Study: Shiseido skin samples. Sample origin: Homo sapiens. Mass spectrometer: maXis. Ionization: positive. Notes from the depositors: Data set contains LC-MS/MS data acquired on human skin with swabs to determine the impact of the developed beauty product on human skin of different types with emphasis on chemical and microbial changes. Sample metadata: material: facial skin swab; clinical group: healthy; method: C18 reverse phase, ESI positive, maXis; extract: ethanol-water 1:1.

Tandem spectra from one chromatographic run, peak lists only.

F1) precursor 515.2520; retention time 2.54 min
strong (>30%): 133.085 153.054 195.121 215.090 241.108 259.119 293.123 303.143 347.171 391.196

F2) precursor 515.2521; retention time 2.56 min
strong (>30%): 153.054 215.094 259.117 303.143 512.277 513.277
medium (5-30%): 195.121 239.152 347.166 348.166

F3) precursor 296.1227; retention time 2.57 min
strong (>30%): 294.128
medium (5-30%): 89.057 133.048 185.159 195.062 197.080 215.090 233.069 237.092 263.110

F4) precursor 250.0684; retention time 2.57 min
strong (>30%): 107.052 184.052 185.040 193.063 203.067 208.990 219.015 223.065 226.025 237.028

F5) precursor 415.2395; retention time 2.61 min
strong (>30%): 89.059 133.084 177.110
medium (5-30%): 208.102 221.137 239.146 283.165 315.140 327.198 401.068

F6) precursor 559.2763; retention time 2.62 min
strong (>30%): 153.053 259.117 303.146 315.135 347.169 391.197 435.227
medium (5-30%): 215.090 241.107 285.132

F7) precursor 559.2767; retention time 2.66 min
strong (>30%): 556.301 557.306
medium (5-30%): 153.054 215.091 239.148 241.108 259.120 303.143 304.148 347.169

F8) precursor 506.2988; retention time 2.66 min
strong (>30%): 133.085 251.073 315.134 337.154 489.284 490.290
medium (5-30%): 179.027 262.136 293.130 498.477

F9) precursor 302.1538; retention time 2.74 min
strong (>30%): 89.058 133.088 153.052 175.095 177.111 195.122 197.079 202.136 259.120 300.129

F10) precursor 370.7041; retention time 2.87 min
strong (>30%): 89.058 109.028 133.086 151.097 173.079 217.106 239.149 261.128 305.157 347.169

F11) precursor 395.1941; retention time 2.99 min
strong (>30%): 133.085 153.054 173.077 217.104 261.130 305.157 349.183
medium (5-30%): 177.109 195.123 391.193

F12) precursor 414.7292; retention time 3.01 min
strong (>30%): 133.085 153.053 173.079 195.121 217.104 261.131 305.157 347.170 349.181 391.194

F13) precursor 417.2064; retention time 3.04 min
strong (>30%): 109.028 133.085 153.054 173.077 217.102 261.132 305.156 349.182 391.197
medium (5-30%): 393.208

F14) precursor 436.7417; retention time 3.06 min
strong (>30%): 133.084 153.053 195.121 217.104 239.150 261.129 283.178 305.156 349.182 393.210

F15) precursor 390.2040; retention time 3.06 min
strong (>30%): 109.063 133.083 153.050 233.065 239.147 251.079 251.120 372.900 388.197 388.689

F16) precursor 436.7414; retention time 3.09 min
strong (>30%): 133.085 151.095 173.078 195.121 217.104 239.146 261.131 305.157 349.182 435.226

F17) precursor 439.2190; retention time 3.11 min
strong (>30%): 133.083 173.079 217.105 261.132 283.176 305.158 349.181 393.213
medium (5-30%): 153.052 177.108

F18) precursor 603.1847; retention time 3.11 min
strong (>30%): 181.050 189.119 233.071 317.183 414.242 415.169 435.213 469.247 510.209 601.294

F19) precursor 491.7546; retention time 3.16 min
strong (>30%): 133.083 217.105 261.130 305.158 349.181 393.206 437.236
medium (5-30%): 89.059 239.148 435.219

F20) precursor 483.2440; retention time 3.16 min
strong (>30%): 89.058 133.083 239.145 261.131 285.132 305.156 349.182 393.208 437.229 479.254

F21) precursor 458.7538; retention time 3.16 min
strong (>30%): 89.058 133.085 195.122 217.104 239.148 261.132 305.158 327.201 349.187 371.230

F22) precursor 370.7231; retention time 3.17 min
strong (>30%): 89.059 133.084 177.109
medium (5-30%): 134.088 166.091 175.098 188.105 221.142 283.177 362.230

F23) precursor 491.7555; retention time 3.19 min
strong (>30%): 173.079 217.104 261.130 305.157 327.203 349.182 437.241 479.248 491.749
medium (5-30%): 347.168

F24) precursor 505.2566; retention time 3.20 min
strong (>30%): 173.081 239.153 283.174 305.157 349.185 393.213
medium (5-30%): 133.088 217.106 261.127 394.210

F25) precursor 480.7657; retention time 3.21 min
strong (>30%): 195.122 239.145 261.131 283.174 305.159 328.202 339.180 373.183 437.231 479.239

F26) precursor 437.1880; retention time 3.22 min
strong (>30%): 403.205 414.201 414.703
medium (5-30%): 207.056 233.069 251.080 277.095 303.104 403.709 415.201

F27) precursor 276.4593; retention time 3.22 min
strong (>30%): 98.974 183.073 189.040 196.087 218.096 233.068 234.950 240.114 251.094 262.136

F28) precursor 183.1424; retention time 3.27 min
strong (>30%): 156.136
medium (5-30%): 100.077 125.986 131.976 138.965 149.978 157.141 159.968 162.008 177.973

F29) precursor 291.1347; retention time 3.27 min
strong (>30%): 128.984 131.058 145.014 161.069 189.049 207.056 218.094 233.068 240.110 277.102

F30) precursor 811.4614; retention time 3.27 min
strong (>30%): 133.084 177.110 182.051 309.192 340.220 478.720 546.145 713.358 716.068 723.452

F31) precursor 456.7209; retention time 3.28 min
strong (>30%): 425.219 425.723 436.213 436.719
medium (5-30%): 89.058 189.041 207.054 233.068 251.082 277.092

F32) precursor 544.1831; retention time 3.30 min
strong (>30%): 181.050 185.080 343.104
medium (5-30%): 125.057 182.050 199.057 241.075 284.023 447.484 468.537

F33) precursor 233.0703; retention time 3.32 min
strong (>30%): 93.067 216.936
medium (5-30%): 212.801

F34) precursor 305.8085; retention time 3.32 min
strong (>30%): 189.038 207.054 218.102 233.066 240.109 251.079 267.083 277.094
medium (5-30%): 174.074 196.082

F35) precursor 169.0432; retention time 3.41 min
strong (>30%): 151.039
medium (5-30%): 151.105 153.036
weak (<5%): 152.042 159.960

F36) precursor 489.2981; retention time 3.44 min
strong (>30%): 89.062 113.085 133.086 284.123 318.882 355.182 406.986 442.818 472.286 483.282

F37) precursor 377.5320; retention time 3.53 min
strong (>30%): 89.058 133.086 177.111 189.043 219.108 233.070 251.081 277.097
medium (5-30%): 240.112 262.124

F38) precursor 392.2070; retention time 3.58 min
strong (>30%): 89.059 133.085 177.112
medium (5-30%): 155.098 199.127 221.138 233.065 277.099 283.172 327.200

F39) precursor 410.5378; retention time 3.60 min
strong (>30%): 89.059 133.085 177.112 408.882
medium (5-30%): 102.066 166.091 188.102 221.137 233.068 283.175

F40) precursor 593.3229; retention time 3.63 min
strong (>30%): 133.084 177.113 276.171 283.179 441.272 460.820 591.321
medium (5-30%): 243.154 508.704 590.874

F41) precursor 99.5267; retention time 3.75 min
strong (>30%): 79.017 88.023 91.023 97.025

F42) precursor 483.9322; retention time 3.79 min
strong (>30%): 117.089 133.085 177.112 221.136 283.179 481.916
medium (5-30%): 107.066 134.094 315.855 449.812

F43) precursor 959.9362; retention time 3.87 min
strong (>30%): 393.137 431.168 570.284 701.671 792.349 817.089 904.675 915.905 940.326 951.012

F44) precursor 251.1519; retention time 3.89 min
strong (>30%): 198.925 234.920 234.948 238.133 239.935
medium (5-30%): 220.074 227.971 230.754 245.968

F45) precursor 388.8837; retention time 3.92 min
strong (>30%): 235.074 256.174 261.904 309.079 334.864 370.198 382.690 386.203 387.151 388.889

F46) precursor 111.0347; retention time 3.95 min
strong (>30%): 98.509 99.011 99.531 108.536
medium (5-30%): 90.528
weak (<5%): 94.012

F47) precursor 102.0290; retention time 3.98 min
strong (>30%): 79.016 88.022 91.027 97.026
medium (5-30%): 84.960 98.029

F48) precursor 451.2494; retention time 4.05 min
strong (>30%): 147.099 165.127 308.918 335.182 377.188 394.249 425.196 449.247
medium (5-30%): 199.024 427.204

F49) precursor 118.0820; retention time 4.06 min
strong (>30%): 118.083
weak (<5%): 98.961

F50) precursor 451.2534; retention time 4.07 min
strong (>30%): 103.072 117.095 133.090 195.999 209.075 275.172 309.174 381.205 421.336 449.245

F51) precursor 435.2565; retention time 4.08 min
strong (>30%): 89.058 109.054 211.137 244.050 245.140 278.346 323.214 364.873 411.253 433.223

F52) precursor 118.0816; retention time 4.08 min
strong (>30%): 118.086
medium (5-30%): 116.928 118.042

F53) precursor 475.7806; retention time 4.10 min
strong (>30%): 103.073 117.090 147.103 196.059 231.133 265.103 325.148 389.384 439.521 446.855

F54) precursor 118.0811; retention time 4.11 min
strong (>30%): 118.085
medium (5-30%): 118.033

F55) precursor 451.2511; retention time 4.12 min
strong (>30%): 133.085 177.114 276.112 291.156 449.251
medium (5-30%): 173.122 236.160 335.188 414.181 448.392

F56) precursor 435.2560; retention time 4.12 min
strong (>30%): 89.059 123.080 231.129 317.137 335.139 347.038 376.160 377.200 422.889 433.257

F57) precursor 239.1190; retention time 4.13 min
strong (>30%): 105.031 107.085 117.093 163.076 164.081 209.025 229.089
medium (5-30%): 106.035 220.995 223.045

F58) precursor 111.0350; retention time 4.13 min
strong (>30%): 86.999 88.023 97.026 98.985 99.100 100.033

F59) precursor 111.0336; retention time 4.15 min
strong (>30%): 88.025 97.032 99.013 100.030

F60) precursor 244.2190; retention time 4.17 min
strong (>30%): 104.070 176.933 202.067
medium (5-30%): 203.017 221.062 227.126 227.159

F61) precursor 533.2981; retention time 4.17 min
strong (>30%): 95.087 103.072 147.099 177.089 179.124 209.131 268.161 404.492 428.837 523.256

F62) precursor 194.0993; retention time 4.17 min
strong (>30%): 176.980
medium (5-30%): 97.098 135.025 154.052 158.968 161.059 174.978 175.981 177.080

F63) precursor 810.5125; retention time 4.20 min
strong (>30%): 103.074 131.083 168.072 191.109 209.138 235.166 377.000 657.884 663.371 694.776

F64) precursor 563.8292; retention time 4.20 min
strong (>30%): 103.076 163.111
medium (5-30%): 147.098 177.115 195.128 211.152 343.120 389.238 452.372 519.448

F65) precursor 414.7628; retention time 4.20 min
strong (>30%): 103.073 117.091 147.102
medium (5-30%): 121.101 143.092 217.126 235.792 299.046 368.875 412.202

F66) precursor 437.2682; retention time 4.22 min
strong (>30%): 103.073 117.091 253.165 435.270
medium (5-30%): 133.084 147.101 154.035 199.094 238.165 435.233

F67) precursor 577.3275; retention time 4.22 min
strong (>30%): 89.059 103.074 177.109 179.111 239.144 259.161 261.150 517.322 574.378 577.333

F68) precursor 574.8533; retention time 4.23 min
strong (>30%): 89.063 103.077 117.088 137.065 571.904 573.332
medium (5-30%): 191.126 192.070 275.163 401.242

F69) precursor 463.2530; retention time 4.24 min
strong (>30%): 103.076 147.101 195.115 202.114 460.756 460.790 461.191 461.287
medium (5-30%): 192.140 225.128

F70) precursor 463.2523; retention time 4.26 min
strong (>30%): 103.075 117.088 133.087 147.102 191.128 460.257 460.781
medium (5-30%): 261.139 421.487 447.265

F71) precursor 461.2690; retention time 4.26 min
strong (>30%): 103.076 117.089 147.100 161.112 180.105
medium (5-30%): 133.084 224.132 277.083 407.217 455.826

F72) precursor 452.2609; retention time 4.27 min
strong (>30%): 103.076 147.099 158.095 167.078 180.105 189.106 245.137 323.872 329.911 435.295

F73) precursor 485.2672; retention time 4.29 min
strong (>30%): 103.074 117.091 133.084 133.097 147.100 177.110 191.130 247.085 311.918 482.773

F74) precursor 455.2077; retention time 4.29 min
strong (>30%): 133.084 147.107 173.099 177.113 211.957 235.156 245.131 267.127 452.270 453.252

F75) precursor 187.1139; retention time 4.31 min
strong (>30%): 187.118
medium (5-30%): 126.055 163.113 170.960

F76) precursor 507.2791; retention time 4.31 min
strong (>30%): 103.076 117.088 133.130 147.100 177.112 239.132 359.839 404.496 498.482 504.817

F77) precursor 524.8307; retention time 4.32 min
strong (>30%): 103.075 147.100 177.112
medium (5-30%): 117.089 133.084 161.115 181.089 191.130 297.188 359.046

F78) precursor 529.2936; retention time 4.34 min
strong (>30%): 103.075 133.085 147.100 177.110 205.141 221.135 411.777 526.301 526.797 526.839

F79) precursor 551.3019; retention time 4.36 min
strong (>30%): 89.057 103.076 117.094 147.100 177.114 548.844 549.341
medium (5-30%): 104.081 165.088 191.126

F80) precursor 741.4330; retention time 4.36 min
strong (>30%): 182.095 264.169 340.116 401.143 469.336 553.203 556.134 683.323 738.407 738.503

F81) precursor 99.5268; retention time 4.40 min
strong (>30%): 79.016 90.018 97.026
medium (5-30%): 80.116

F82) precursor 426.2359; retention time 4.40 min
strong (>30%): 103.074 147.101 180.105 191.125 423.744 424.305
medium (5-30%): 104.077 162.105 235.151 277.146

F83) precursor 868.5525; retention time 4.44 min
strong (>30%): 103.079 147.102 161.120 206.153 217.163 337.102 710.501 752.061 804.734 834.431

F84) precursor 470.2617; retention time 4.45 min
strong (>30%): 103.074 147.100 467.770
medium (5-30%): 89.059 117.089 133.084 161.116 177.111 191.128 468.295

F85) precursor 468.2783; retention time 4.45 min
strong (>30%): 103.075 117.091 133.085
medium (5-30%): 89.059 147.099 161.116 173.099 177.112 202.117 253.161

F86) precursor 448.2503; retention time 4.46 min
strong (>30%): 103.069 117.092 131.075 133.085 147.103 153.101 180.105 249.145 332.134 445.257

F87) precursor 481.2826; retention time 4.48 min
strong (>30%): 103.076 117.090 133.085 147.100 177.112
medium (5-30%): 161.120 165.107 191.127 239.145 297.187

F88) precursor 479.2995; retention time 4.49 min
strong (>30%): 89.059 103.075 117.089 133.086 147.102 177.111 477.283 477.781
medium (5-30%): 202.107 477.208

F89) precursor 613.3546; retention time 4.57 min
strong (>30%): 103.074 117.089 133.084 147.102 191.130 301.164 610.872
medium (5-30%): 175.145 237.175 253.160

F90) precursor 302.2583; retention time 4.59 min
strong (>30%): 113.057 236.236 266.246 267.250 284.260
medium (5-30%): 183.171 200.203 257.057 270.143 293.899

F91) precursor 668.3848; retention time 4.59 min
strong (>30%): 103.072 133.099 147.102 221.138 665.916 666.416
medium (5-30%): 253.168 267.178 539.303 637.392

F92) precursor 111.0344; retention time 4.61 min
strong (>30%): 79.018 87.002 88.024 96.012 97.028
medium (5-30%): 93.027

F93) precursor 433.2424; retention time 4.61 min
strong (>30%): 103.075 117.090 133.083 147.102 187.113 191.129 430.763
medium (5-30%): 101.064 263.201 285.166

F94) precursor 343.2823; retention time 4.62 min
strong (>30%): 240.231
medium (5-30%): 241.235
weak (<5%): 183.173 242.242

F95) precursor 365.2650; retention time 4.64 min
strong (>30%): 240.232 262.215 307.270
medium (5-30%): 125.098 126.052 135.038 141.123 207.095 321.166 356.156

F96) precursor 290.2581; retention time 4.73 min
strong (>30%): 242.247 262.911 272.263 288.291
medium (5-30%): 97.098 123.115 174.078 227.065 254.244 271.919

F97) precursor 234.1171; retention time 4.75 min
strong (>30%): 166.063 193.009 207.157 231.737 232.125
medium (5-30%): 134.940 198.927 214.986 223.101 224.016

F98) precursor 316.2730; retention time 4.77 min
strong (>30%): 280.263 298.273
medium (5-30%): 214.215 250.253 262.252 281.267 299.276
weak (<5%): 248.231 263.232 278.241

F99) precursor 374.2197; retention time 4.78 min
strong (>30%): 201.167 238.028 255.050 313.207 323.102 351.137 356.204 359.245 372.195 372.265

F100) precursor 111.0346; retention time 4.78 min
strong (>30%): 97.024

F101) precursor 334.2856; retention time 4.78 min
strong (>30%): 298.271 316.287
medium (5-30%): 94.978 143.069 181.105 231.044 264.963 281.015 318.927 332.160

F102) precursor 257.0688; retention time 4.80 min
strong (>30%): 117.095 121.104 159.954 241.180 255.289
medium (5-30%): 195.911

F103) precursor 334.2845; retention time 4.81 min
strong (>30%): 101.071 176.138 232.120 240.238 242.895 268.112 280.260 289.218 299.279 316.285

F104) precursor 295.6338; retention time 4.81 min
strong (>30%): 284.139 293.142
medium (5-30%): 92.979 161.028 177.006 203.107 251.015 275.135 278.908 280.041

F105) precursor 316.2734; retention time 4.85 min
strong (>30%): 280.263
medium (5-30%): 197.191 250.252 260.237 278.245 281.265 298.273
weak (<5%): 262.250 263.233 299.274

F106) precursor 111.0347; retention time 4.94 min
strong (>30%): 87.004 91.027 97.030

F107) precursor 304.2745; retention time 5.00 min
strong (>30%): 198.971 235.265 252.910 256.160 256.263 268.264 286.269 299.077 301.141 302.188

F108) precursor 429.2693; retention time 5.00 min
strong (>30%): 175.103 182.032 189.169 211.786 228.942 313.378 360.841 383.819 385.724 395.941

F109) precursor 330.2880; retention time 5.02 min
strong (>30%): 294.280
medium (5-30%): 215.217 274.252 289.931 292.258 295.282 295.355 296.283 299.202 312.292

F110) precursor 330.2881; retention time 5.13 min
strong (>30%): 294.279
medium (5-30%): 105.071 211.212 215.890 251.926 264.269 275.266 296.290 300.163 312.292

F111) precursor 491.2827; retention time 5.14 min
strong (>30%): 103.073 117.090 133.085 147.102 177.111 461.277 488.293 488.796 488.831 489.328

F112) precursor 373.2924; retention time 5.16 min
strong (>30%): 254.247
medium (5-30%): 173.134 188.036 197.095 197.115 253.074 255.248 284.070 337.872 353.068

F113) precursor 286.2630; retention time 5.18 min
strong (>30%): 268.264
medium (5-30%): 238.250 269.270
weak (<5%): 135.078 171.033 179.036 207.039 221.064 228.118 268.943

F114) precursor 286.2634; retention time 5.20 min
strong (>30%): 268.261
medium (5-30%): 238.250 250.248 269.264
weak (<5%): 106.085 197.193 213.931 251.260 266.131 270.272

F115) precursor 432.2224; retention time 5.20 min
strong (>30%): 119.085 135.078 281.137 415.210
medium (5-30%): 89.059 103.074 166.082 251.079 282.143 416.220

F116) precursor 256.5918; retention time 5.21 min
strong (>30%): 135.080 245.089 254.098
medium (5-30%): 107.091 119.087 136.987 157.048 185.008 219.031 219.206

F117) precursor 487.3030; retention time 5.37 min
strong (>30%): 89.059 103.074 117.089 129.091 133.086 147.102 249.170
medium (5-30%): 177.116 221.139 485.278

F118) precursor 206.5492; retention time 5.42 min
strong (>30%): 105.033 106.037 197.011
medium (5-30%): 137.051 160.991 179.001 195.045 198.006
weak (<5%): 175.784
